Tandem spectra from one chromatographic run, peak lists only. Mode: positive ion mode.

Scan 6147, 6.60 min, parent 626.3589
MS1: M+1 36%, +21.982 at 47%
strong (>30%): 626.3640
medium (5-30%): 389.0370 449.0140 471.0171 582.3126 582.3363 582.3770

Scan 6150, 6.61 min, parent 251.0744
strong (>30%): 58.9930 59.0448 72.0854 84.0390 102.0141 102.0283 118.0176 164.0179 198.1002

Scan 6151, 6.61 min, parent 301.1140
strong (>30%): 84.0390 126.0562 135.0495 144.0775 169.0719

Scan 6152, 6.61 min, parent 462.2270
strong (>30%): 147.0614 340.9928 341.0135 462.2292

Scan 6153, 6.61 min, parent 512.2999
strong (>30%): 133.0986

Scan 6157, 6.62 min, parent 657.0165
strong (>30%): 350.9852 351.0247 430.9724 464.1678 480.1304 638.9996 647.8537 655.2678

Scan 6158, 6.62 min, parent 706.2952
strong (>30%): 706.2701 706.3075 706.3411
medium (5-30%): 705.8333 706.2141 706.4046

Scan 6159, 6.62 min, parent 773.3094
strong (>30%): 773.3035
medium (5-30%): 745.4394

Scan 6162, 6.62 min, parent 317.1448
strong (>30%): 70.0667 84.0815 130.0906

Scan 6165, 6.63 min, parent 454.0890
strong (>30%): 246.0275 299.0350 436.2395

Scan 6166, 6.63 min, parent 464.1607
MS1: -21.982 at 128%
strong (>30%): 216.0216 342.9990 343.0276

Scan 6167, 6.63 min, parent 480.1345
strong (>30%): 480.1273
medium (5-30%): 304.1892 321.2192 323.1387 365.1412 402.2882 409.1634 419.2588

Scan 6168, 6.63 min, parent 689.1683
strong (>30%): 355.0591 380.0838 455.0877 530.1259 530.1550 554.1202 689.1664

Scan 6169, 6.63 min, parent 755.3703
strong (>30%): 755.3592
medium (5-30%): 755.0811 755.2588 755.4750 755.7879

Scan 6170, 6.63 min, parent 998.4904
strong (>30%): 998.3987 998.4698 998.5675 998.9849
medium (5-30%): 997.9770 998.2345 998.3588 998.5408 998.7451 998.7896 998.8473 998.9094

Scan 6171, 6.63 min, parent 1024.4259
strong (>30%): 1024.4166
medium (5-30%): 998.5275

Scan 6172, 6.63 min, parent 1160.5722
strong (>30%): 1156.9434

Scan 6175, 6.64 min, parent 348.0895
strong (>30%): 84.0428
medium (5-30%): 56.0475 129.1052

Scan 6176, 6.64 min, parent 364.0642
strong (>30%): 136.0425 140.0212 243.0368

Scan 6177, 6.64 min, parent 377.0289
strong (>30%): 74.0674 84.0776 84.0828 129.0924 129.1020 129.1116 130.0858 147.1057 200.0393 213.0885 229.9830 247.9644 248.1414 282.1229 331.9942 359.1831

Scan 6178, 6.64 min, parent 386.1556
strong (>30%): 86.0945 104.1040 125.0014 134.0177 135.0233 136.0606 137.0623 184.0624 184.0853 240.1320 368.1656 368.2573

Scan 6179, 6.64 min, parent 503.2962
strong (>30%): 315.1334 355.9706 372.1887 404.9985 405.0212

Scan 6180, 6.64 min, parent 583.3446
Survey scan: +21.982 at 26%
strong (>30%): 357.2496
medium (5-30%): 144.0994 161.1279 161.1386 201.0402 227.1003 324.1474 324.1651 357.2815 423.2014 423.2187 486.2991 547.3369 565.3572

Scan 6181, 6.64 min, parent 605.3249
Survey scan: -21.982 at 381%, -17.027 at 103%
strong (>30%): 605.3190
medium (5-30%): 379.2268

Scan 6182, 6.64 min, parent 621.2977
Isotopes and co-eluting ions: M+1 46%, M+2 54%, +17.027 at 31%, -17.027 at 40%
strong (>30%): 70.0644

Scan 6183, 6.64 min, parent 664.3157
strong (>30%): 664.3205
medium (5-30%): 428.0370 647.2744 662.1926

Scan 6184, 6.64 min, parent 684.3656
strong (>30%): 295.0969 327.1574 355.0644 355.0803 429.0929 429.1075

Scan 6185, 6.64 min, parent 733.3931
strong (>30%): 724.8088

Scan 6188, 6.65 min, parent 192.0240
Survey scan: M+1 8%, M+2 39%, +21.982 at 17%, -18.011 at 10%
strong (>30%): 42.0305 58.9920 62.9771 62.9838 84.0802 100.0171 100.0256

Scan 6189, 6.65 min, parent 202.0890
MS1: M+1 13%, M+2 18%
strong (>30%): 61.0121 72.0782 128.0679 174.0598

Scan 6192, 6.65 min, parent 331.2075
strong (>30%): 70.0585 72.0782 98.9883 112.0870 116.0626 129.1036 130.1003 157.0936 175.1163 184.0796 203.1438

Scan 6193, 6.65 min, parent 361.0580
strong (>30%): 214.0126
medium (5-30%): 70.0620 70.0691 100.0480 100.0579 112.0870 115.0867 116.0672 116.0763 141.0658 158.0886 168.0101 169.9995 170.0160 175.1144 215.1138 235.0764 315.1409 316.1170 319.1398
weak (<5%): 102.0539 116.0490

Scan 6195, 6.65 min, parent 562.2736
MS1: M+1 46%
strong (>30%): 562.2742
medium (5-30%): 133.0483 220.0220 247.1132 414.9740 545.2217 545.2644

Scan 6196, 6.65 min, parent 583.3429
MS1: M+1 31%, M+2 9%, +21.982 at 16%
strong (>30%): 357.2523 583.3504
medium (5-30%): 161.1225 161.1332 199.1102 227.0982 324.1600 395.2227 423.2014 486.2960 547.3336
weak (<5%): 70.0667 169.1194 169.1377 197.1205 260.2069 423.2389

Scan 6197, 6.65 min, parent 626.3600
strong (>30%): 626.3566
medium (5-30%): 582.3157 582.3361
weak (<5%): 367.1175 428.2608 565.2971 583.3063 583.3470 608.3445

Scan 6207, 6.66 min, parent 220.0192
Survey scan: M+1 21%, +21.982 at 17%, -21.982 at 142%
strong (>30%): 44.0474 62.9804 73.0262 83.0564 95.0534 96.0699 97.0738 104.0065 124.0824 132.0016 205.1535

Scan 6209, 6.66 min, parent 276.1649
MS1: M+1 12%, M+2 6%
strong (>30%): 60.0566 70.0632 70.0691 84.0841 86.1010 116.0687 158.0850 158.0992 163.0923 175.1051 175.1181 213.1295 230.1429

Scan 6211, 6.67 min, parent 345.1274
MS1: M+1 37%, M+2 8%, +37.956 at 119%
strong (>30%): 70.0608 84.0583 114.0549 129.0541 138.0461 142.0471 143.1193 163.0762 168.0647 175.1274 181.0569 196.0663 196.0781 198.0349 205.0831 213.0946 224.0337 226.0617 244.0763 255.0935 283.0749 283.1174

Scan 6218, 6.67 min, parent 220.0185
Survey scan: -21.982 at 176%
strong (>30%): 55.0223 62.9793 102.0581 157.0690 177.1303 205.1616

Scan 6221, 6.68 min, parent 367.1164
strong (>30%): 168.0046 367.1175
medium (5-30%): 70.0667 104.9920 146.0170 150.9862 155.0782 165.9872 213.1234 220.0178 250.0443 250.0576 260.0415 262.0599 277.0594
weak (<5%): 104.0094 127.0965 165.9998 235.0462 262.0394 277.0781 294.0477

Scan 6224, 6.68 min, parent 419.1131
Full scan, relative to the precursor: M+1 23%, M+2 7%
strong (>30%): 122.0698 126.0373
medium (5-30%): 222.0212 298.0541

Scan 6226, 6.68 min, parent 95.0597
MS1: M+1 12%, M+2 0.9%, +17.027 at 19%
strong (>30%): 68.0524

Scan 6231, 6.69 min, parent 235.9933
strong (>30%): 70.0668 84.0429

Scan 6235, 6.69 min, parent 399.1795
strong (>30%): 136.0607 250.0934
medium (5-30%): 56.0444 97.0268 102.0540 163.0458 271.0948 298.0956
weak (<5%): 56.0507 145.0254 264.0886

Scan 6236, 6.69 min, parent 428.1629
strong (>30%): 102.0511 110.0700 136.0590 136.0705 183.1372 211.1444 225.0847 226.0619 244.0656 250.0733 285.1049 287.1324 331.1117 331.1322 331.1501 371.2434

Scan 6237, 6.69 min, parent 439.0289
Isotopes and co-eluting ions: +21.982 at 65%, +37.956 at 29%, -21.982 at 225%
strong (>30%): 242.0063
medium (5-30%): 126.9699 206.0423 213.1215 223.9856 263.9721 323.9832 323.9984 324.0161

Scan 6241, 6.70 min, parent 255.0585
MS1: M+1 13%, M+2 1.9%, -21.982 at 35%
strong (>30%): 43.0192 74.0191 84.0816 109.9859 110.0700 121.0396 123.0515 140.0263 140.0363 151.9912 156.0195 156.0318 192.0282

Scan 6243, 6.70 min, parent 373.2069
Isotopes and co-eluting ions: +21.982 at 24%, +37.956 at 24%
strong (>30%): 129.1037
medium (5-30%): 84.0790 116.0657 181.0967 198.0331 210.1267 227.1386 240.1387 276.1458
weak (<5%): 70.0632 101.1065 102.0497 112.0365 116.0809 131.0429 139.0834 141.0959 147.1041 147.1144 156.9758 171.9897 199.9838

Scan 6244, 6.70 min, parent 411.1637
strong (>30%): 191.9874 214.0210 226.0788 235.9910 242.0063 295.9958 411.1587
medium (5-30%): 220.0138 227.0793 228.0693 253.9840 312.1770 393.1806 394.1816

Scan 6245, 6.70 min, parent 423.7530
strong (>30%): 70.0597 84.0777 102.0511 129.0973 129.1085 130.0475 147.1195 148.0635 277.0339 304.1649 418.2182 419.2188
medium (5-30%): 71.0642 100.0706 120.0722 130.0362 130.0811 130.0987 131.0944 148.0396 148.0516 162.0050

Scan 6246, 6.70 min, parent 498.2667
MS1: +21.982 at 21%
strong (>30%): 70.0644 201.1320 208.0866 213.1256 226.1084 286.1404 286.1499 401.2042 468.2520

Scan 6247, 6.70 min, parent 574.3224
strong (>30%): 428.0518 556.3358 574.3173
medium (5-30%): 129.0973 136.0590 228.1308 232.0807 258.1394 275.1636 282.1396 427.0145 468.2156

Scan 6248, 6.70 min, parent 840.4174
strong (>30%): 840.4159
medium (5-30%): 384.1467 526.2348 526.2702 694.3524 698.2978 698.3386 704.3264 716.6719 789.0336 822.3815

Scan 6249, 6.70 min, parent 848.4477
strong (>30%): 414.2418 830.4122 845.8141

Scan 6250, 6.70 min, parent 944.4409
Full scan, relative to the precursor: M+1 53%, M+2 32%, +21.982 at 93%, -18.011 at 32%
strong (>30%): 715.3370 802.3759 848.4194 848.4767

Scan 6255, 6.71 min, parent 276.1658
strong (>30%): 60.0555 70.0620 74.0589 84.0415 84.0789 100.0452 102.0879 116.0702 125.0280 129.0956 130.0922 145.1065 153.1036 158.1026 175.1125

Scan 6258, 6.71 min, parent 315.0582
strong (>30%): 110.0669 183.0971

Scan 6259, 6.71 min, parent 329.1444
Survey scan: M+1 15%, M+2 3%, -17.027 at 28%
strong (>30%): 84.0570 197.1006
medium (5-30%): 70.0573 98.9812 109.0696 123.0763 134.0730 136.0736 136.0835 148.0753 151.0898 180.0862 184.0700

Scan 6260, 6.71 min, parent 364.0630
strong (>30%): 89.0598 131.9887 136.0343 169.0407 178.0010 215.0478 243.0499

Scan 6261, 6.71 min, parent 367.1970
strong (>30%): 168.0046
medium (5-30%): 70.0655 104.9919 116.0671 127.0806 150.9827 155.0799 165.9907 166.9843 184.0757 196.0072 213.1233 220.0094 233.0319 233.0512 250.0575 262.0461 262.0757 270.1375 270.1560 277.0687 323.0805

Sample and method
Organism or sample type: Homo sapiens
MS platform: ABI Sciex 6600 TripleTOF
Genotype: wild type
Strain: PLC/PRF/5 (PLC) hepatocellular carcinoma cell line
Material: Cultured cells
Sample: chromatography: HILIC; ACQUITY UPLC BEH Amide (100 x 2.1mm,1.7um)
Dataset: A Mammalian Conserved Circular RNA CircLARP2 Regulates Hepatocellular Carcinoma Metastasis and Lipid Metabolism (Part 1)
